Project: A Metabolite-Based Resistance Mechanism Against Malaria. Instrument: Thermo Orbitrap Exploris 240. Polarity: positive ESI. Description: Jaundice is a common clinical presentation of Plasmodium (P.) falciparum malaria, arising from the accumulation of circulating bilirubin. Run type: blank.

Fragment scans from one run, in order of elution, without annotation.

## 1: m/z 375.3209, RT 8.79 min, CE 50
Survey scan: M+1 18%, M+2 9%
58.1712	88
69.6176	91
128.2965	85
139.3579	89
259.7931	100

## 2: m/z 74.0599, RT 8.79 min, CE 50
46.0651	100
74.0600	8

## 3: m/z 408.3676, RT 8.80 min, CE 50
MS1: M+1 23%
50.9759	89
84.9244	78
118.8863	86
214.2037	100
236.9993	80
347.7219	98

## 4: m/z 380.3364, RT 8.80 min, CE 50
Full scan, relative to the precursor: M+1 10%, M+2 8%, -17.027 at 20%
52.1774	96
58.7123	91
62.4620	94
97.2403	100

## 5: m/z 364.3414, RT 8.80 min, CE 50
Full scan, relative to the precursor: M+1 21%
61.9192	82
72.9600	88
75.8731	81
223.2618	100
247.0203	83

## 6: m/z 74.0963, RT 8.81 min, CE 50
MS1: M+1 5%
46.0651	11
74.0964	100

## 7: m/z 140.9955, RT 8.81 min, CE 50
48.6514	42
49.1007	48
50.2934	41
77.0632	46
85.9085	49
117.9697	100

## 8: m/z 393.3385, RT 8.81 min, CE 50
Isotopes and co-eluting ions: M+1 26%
60.3394	13
83.2873	15
322.2516	100

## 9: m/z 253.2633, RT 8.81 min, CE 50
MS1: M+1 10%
54.7939	33
72.6659	33
83.8493	29
96.1765	29
122.4421	33
253.2642	100

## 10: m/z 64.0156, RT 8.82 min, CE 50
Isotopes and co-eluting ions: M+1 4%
45.5990	100

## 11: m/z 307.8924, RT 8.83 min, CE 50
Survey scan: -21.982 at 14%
53.3076	87
54.0881	79
55.1487	80
64.4969	83
67.8791	92
72.6961	97
90.1107	90
92.8240	100
93.4281	82

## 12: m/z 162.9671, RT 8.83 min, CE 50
51.0747	90
55.0840	98
56.8583	100
59.9794	88
148.4420	96

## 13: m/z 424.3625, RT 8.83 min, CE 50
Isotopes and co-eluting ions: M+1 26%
84.8858	88
149.1080	100
389.4293	93
392.9295	93

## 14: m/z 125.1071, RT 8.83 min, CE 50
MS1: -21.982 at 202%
46.1809	20
56.6397	16
77.6967	18
125.1069	100

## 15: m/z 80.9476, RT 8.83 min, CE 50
52.6016	72
58.0490	100
66.9223	69
68.8048	77

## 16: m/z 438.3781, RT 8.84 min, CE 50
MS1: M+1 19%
70.9137	80
74.5756	82
75.5944	77
111.6676	79
293.0506	86
360.7871	100

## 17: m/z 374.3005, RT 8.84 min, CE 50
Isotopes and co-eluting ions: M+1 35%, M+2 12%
57.3036	78
67.6843	77
69.0924	100
79.0611	85
95.8008	84
107.3695	80
128.0907	93
295.4328	82
318.4149	92

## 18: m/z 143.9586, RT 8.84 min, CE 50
43.3594	21
51.2466	22
64.8299	20
67.3103	22
72.0806	100

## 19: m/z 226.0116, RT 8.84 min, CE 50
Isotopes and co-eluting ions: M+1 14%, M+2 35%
70.3513	77
70.9925	63
71.7036	69
89.5306	69
94.6868	100
106.1073	70
111.9660	84
166.5062	79

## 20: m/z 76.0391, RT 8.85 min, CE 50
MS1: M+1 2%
65.0699	61
76.0394	100

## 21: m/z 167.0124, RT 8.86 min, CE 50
47.1813	42
49.3404	49
59.9680	49
62.1888	53
62.5984	48
80.6180	42
84.9600	100
94.1626	58
126.6456	45

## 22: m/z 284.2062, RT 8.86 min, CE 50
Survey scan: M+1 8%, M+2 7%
58.6542	71
61.8981	84
94.7049	100
100.9588	77
128.4508	86
129.6455	88

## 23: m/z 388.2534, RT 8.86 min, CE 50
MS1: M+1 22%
76.7791	100
82.9226	97
163.1274	96
168.5587	100

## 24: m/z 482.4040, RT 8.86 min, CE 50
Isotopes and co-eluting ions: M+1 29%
52.5857	82
54.1306	80
78.9509	83
87.5067	84
89.0595	100
169.3777	92
434.7422	86
444.5728	83

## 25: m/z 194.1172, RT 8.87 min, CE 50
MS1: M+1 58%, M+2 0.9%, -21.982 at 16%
58.0652	25
107.0490	20
135.0442	100
194.1175	76

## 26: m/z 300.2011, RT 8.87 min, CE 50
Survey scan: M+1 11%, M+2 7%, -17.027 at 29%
56.1327	87
58.3265	79
67.5638	87
73.5359	72
114.3948	83
119.3688	73
121.9698	87
134.9080	73
140.3767	79
174.3933	100
213.5750	73
230.3849	84

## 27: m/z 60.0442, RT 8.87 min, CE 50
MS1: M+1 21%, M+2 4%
42.0338	2
43.0178	36
60.0443	100

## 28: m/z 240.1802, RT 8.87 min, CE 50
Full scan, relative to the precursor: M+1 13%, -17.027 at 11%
81.2527	100
84.6400	95
114.5145	95
120.3471	98
141.9486	82
146.1311	90

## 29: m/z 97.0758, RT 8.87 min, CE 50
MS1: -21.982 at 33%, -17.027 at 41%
53.3314	8
97.0759	100

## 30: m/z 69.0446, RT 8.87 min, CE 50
43.1346	10
69.0446	100

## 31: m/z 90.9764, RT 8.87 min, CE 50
174.9776	84
244.5183	91
495.3710	90
1117.4229	100

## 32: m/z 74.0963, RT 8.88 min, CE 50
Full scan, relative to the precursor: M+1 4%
46.0650	11
74.0963	100

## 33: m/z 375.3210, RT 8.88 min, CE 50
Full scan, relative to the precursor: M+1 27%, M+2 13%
51.1585	98
60.3816	84
62.3258	88
68.5830	84
109.6172	95
113.7966	98
120.0214	96
219.2615	100

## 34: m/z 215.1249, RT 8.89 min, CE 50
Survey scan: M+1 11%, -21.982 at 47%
55.0094	100
84.0917	87
89.0343	84
94.1871	81

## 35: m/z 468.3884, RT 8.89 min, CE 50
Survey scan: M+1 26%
121.1157	100
208.8489	89
214.9348	99
248.3112	91

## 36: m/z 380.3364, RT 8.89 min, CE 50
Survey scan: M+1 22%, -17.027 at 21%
51.3743	94
51.4446	79
52.2122	81
73.7431	84
94.5662	96
126.1279	94
132.6261	81
251.9594	85
320.4043	100

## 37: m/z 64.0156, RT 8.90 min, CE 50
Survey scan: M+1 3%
53.7923	100

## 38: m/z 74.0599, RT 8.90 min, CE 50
46.0650	100
74.0599	7

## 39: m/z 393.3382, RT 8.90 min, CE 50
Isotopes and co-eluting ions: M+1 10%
62.2232	15
65.3208	20
94.7920	18
168.3401	19
235.1663	16
255.3961	16
322.2516	100

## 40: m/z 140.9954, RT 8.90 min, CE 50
54.8555	51
58.9328	75
95.3207	51
117.9697	100
121.0489	51
